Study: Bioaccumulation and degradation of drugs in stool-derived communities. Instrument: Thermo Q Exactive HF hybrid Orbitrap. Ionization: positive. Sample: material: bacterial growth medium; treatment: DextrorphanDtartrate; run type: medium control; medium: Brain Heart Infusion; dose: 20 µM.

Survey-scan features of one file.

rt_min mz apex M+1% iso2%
2.60 346.1975 2.8e6 - -
2.60 295.1290 2.3e6 - -
2.60 690.3436 2.3e6 34 -
2.60 325.1483 2.1e6 - -
2.60 728.3053 2.1e6 37 -
2.60 148.0968 2.1e6 - -
2.60 281.0743 2.0e6 - -
2.60 329.1819 1.6e6 - -
2.60 310.1761 1.5e6 19 -
2.60 128.0707 1.2e6 - -
2.60 342.1639 1.1e6 - -
2.60 276.1443 1.0e6 - -
2.60 359.2289 9.2e5 - -
2.60 470.3340 8.5e5 - -
2.60 452.2481 7.4e5 - -
2.60 342.2135 7.0e5 - -
2.60 368.1801 6.9e5 - -
2.60 236.9981 6.7e5 - -
2.60 463.2167 6.6e5 - -
2.60 111.5895 5.8e5 - -
2.60 561.2856 5.3e5 - -
2.60 160.0968 4.7e5 - -
2.60 139.0978 4.6e5 - -
2.60 148.0605 4.4e5 - -
2.60 180.0867 4.4e5 - -
2.60 451.2166 4.3e5 - -
2.60 347.1564 4.2e5 - -
2.60 224.0917 4.2e5 - -
2.60 329.2183 4.2e5 - -
2.60 462.2331 3.7e5 - -
2.60 281.1608 3.6e5 - -
2.60 353.1802 3.6e5 - -
2.60 456.2565 3.5e5 - -
2.60 380.1815 3.3e5 - -
2.60 320.1816 4.4e6 - -
2.60 585.3244 4.0e6 38 -
2.60 134.0813 3.6e6 - -
2.60 207.0798 3.2e6 - -
2.60 488.2509 3.2e6 39 -
2.60 251.1061 2.2e6 - -
2.60 345.2132 1.6e6 - -
2.60 664.3279 1.3e6 39 -
2.60 330.1660 1.3e6 - -
2.60 213.1234 1.2e6 - -
2.60 102.0553 1.1e6 - -
2.60 471.1888 1.1e6 - -
2.60 430.2668 8.9e5 - -
2.60 395.2030 8.2e5 - -
2.60 479.2977 7.3e5 - -
2.60 174.0874 6.5e5 - -
2.60 542.2457 6.2e5 - -
2.60 739.4353 5.8e5 - -
2.60 333.1559 5.7e5 - -
2.60 401.2394 5.4e5 - -
2.60 375.2240 5.3e5 - -
2.60 365.1923 5.3e5 - -
2.60 88.0761 4.5e5 - -
2.60 378.1690 4.3e5 - -
2.60 367.1956 4.0e5 - -
2.60 284.1607 3.5e5 - -
2.60 286.1399 3.5e5 - -
2.60 361.1968 3.4e5 - -
2.61 129.1023 3.8e6 - -
2.61 454.2661 2.7e6 22 -
2.61 197.0895 2.2e6 - -
2.61 391.1974 1.6e6 - -
2.61 148.0426 1.2e6 - -
2.61 291.1551 1.1e6 - -
2.61 400.2188 1.1e6 - -
2.61 337.1606 1.0e6 - -
2.61 157.0972 8.9e5 - -
2.61 776.3460 8.7e5 50 -
2.61 368.2295 7.6e5 - -
2.61 471.2567 7.0e5 - -
2.61 527.3189 6.2e5 - -
2.61 446.2608 6.1e5 - -
2.61 429.2344 5.9e5 - -
2.61 339.1651 5.5e5 - -
2.61 417.1919 4.8e5 - -
2.61 316.1264 4.5e5 - -
2.61 419.2443 4.2e5 - -
2.61 122.0813 4.2e5 - -
2.61 184.0718 4.0e5 - -
2.61 431.2501 4.0e5 - -
2.62 127.0503 2.9e6 - -
2.62 387.2714 2.6e6 19 -
2.62 304.1866 2.5e6 - -
2.62 401.2871 2.3e6 21 -
2.62 302.1710 1.9e6 - -
2.62 578.2489 1.8e6 34 -
2.62 190.1074 1.5e6 - -
2.62 373.2081 1.2e6 - -
2.62 349.2083 9.5e5 - -
2.62 594.3244 7.8e5 - -
2.62 413.2394 6.9e5 - -
2.62 240.1342 6.3e5 - -
2.62 210.0760 6.1e5 - -
2.62 568.2724 5.8e5 - -
2.62 405.1797 5.3e5 - -
2.62 435.2713 4.9e5 - -
2.62 288.1190 4.6e5 - -
2.62 501.2919 4.3e5 - -
2.62 245.0769 4.5e6 - -
2.62 283.1271 3.3e6 12 -
2.62 351.1763 2.8e6 14 -
2.62 603.3136 2.7e6 34 -
2.62 385.2196 2.2e6 16 -
2.62 258.1448 2.2e6 - -
2.62 366.1776 1.0e6 - -
2.62 477.2194 9.3e5 - -
2.62 447.2445 9.0e5 - -
2.62 355.1976 9.0e5 - -
2.62 391.1824 8.3e5 - -
2.62 632.3223 7.6e5 - -
2.62 65.2854 7.4e5 - -
2.62 776.9273 7.4e5 - -
2.62 521.2815 6.7e5 - -
2.62 513.3036 6.3e5 - -
2.62 785.4404 6.1e5 - -
2.62 505.2143 6.0e5 - -
2.62 310.1398 5.9e5 - -
2.62 314.1348 5.2e5 - -
2.62 776.4255 4.6e5 - -
2.62 821.3853 4.2e5 - -
2.62 663.3826 4.1e5 - -
2.62 272.1243 3.9e5 - -
2.62 464.2710 3.6e5 - -
2.63 169.0972 3.8e6 - -
2.63 217.0820 3.7e6 - -
2.63 247.1402 2.6e6 - -
2.63 763.9134 1.8e6 84 -
2.63 407.2287 1.7e6 - -
2.63 336.1587 1.3e6 - -
2.63 506.2983 1.2e6 33 -
2.63 285.1445 9.4e5 - -
2.63 409.1821 8.4e5 - -
2.63 520.2979 8.0e5 - -
2.63 408.1979 7.8e5 - -
2.63 321.1850 6.4e5 - -
2.63 112.0997 6.4e5 - -
2.63 152.0706 6.1e5 - -
2.63 65.2865 5.8e5 - -
2.63 534.2590 4.1e5 - -
2.63 272.1354 4.0e5 - -
2.63 784.9380 4.0e5 - -
2.63 289.1873 3.3e5 - -
2.64 290.1710 4.5e6 13 -
2.64 279.1374 4.4e6 - -
2.64 856.4413 4.3e6 43 19
2.64 303.1452 4.2e6 - -
2.64 277.0853 3.6e6 - -
2.64 578.2852 2.6e6 31 -
2.64 312.1110 2.6e6 12 -
2.64 761.4359 1.3e6 70 -
2.64 878.4234 1.1e6 - -
2.64 256.1292 7.0e5 - -
2.64 600.2672 6.4e5 - -
2.64 145.0971 5.7e5 - -
2.64 329.1454 5.3e5 - -
2.64 626.8694 4.7e5 - -
2.64 298.1377 4.7e5 - -
2.64 484.3244 4.6e5 - -
2.64 299.0671 4.4e5 - -
2.64 376.1539 4.3e5 - -
2.64 228.0979 4.2e5 - -
2.64 356.1930 3.5e5 - -
2.64 389.1855 3.4e5 - -
2.64 337.6791 1.8e6 45 -
2.64 504.2462 1.7e6 44 -
2.64 280.0905 1.4e6 - -
2.64 171.0765 1.0e6 - -
2.64 403.2188 8.2e5 - -
2.64 341.1821 7.6e5 - -
2.64 393.2495 7.3e5 - -
2.64 265.1216 7.2e5 - -
2.64 241.0818 6.0e5 - -
2.64 474.2561 6.0e5 - -
2.64 280.1295 5.4e5 - -
2.64 342.1553 5.0e5 - -
2.64 848.9289 5.0e5 113 -
2.64 367.2170 4.9e5 - -
2.64 535.2509 4.8e5 - -
2.64 444.2094 4.7e5 - -
2.64 465.2020 4.3e5 - -
2.64 310.6689 4.3e5 - -
2.64 288.1666 4.3e5 - -
2.64 475.2393 4.1e5 - -
2.64 331.1612 4.0e5 - -
2.64 591.3353 3.8e5 - -
2.64 556.3087 3.5e5 - -
2.64 351.1650 3.5e5 - -
2.65 237.0903 4.5e6 10 -
2.65 130.0500 1.5e6 - -
2.65 84.0812 1.5e6 - -
2.65 194.1651 1.3e6 - -
2.65 239.1502 1.2e6 - -
2.65 433.1930 1.1e6 - -
2.65 447.2275 1.0e6 - -
2.65 84.0447 1.0e6 - -
2.65 259.1288 9.9e5 - -
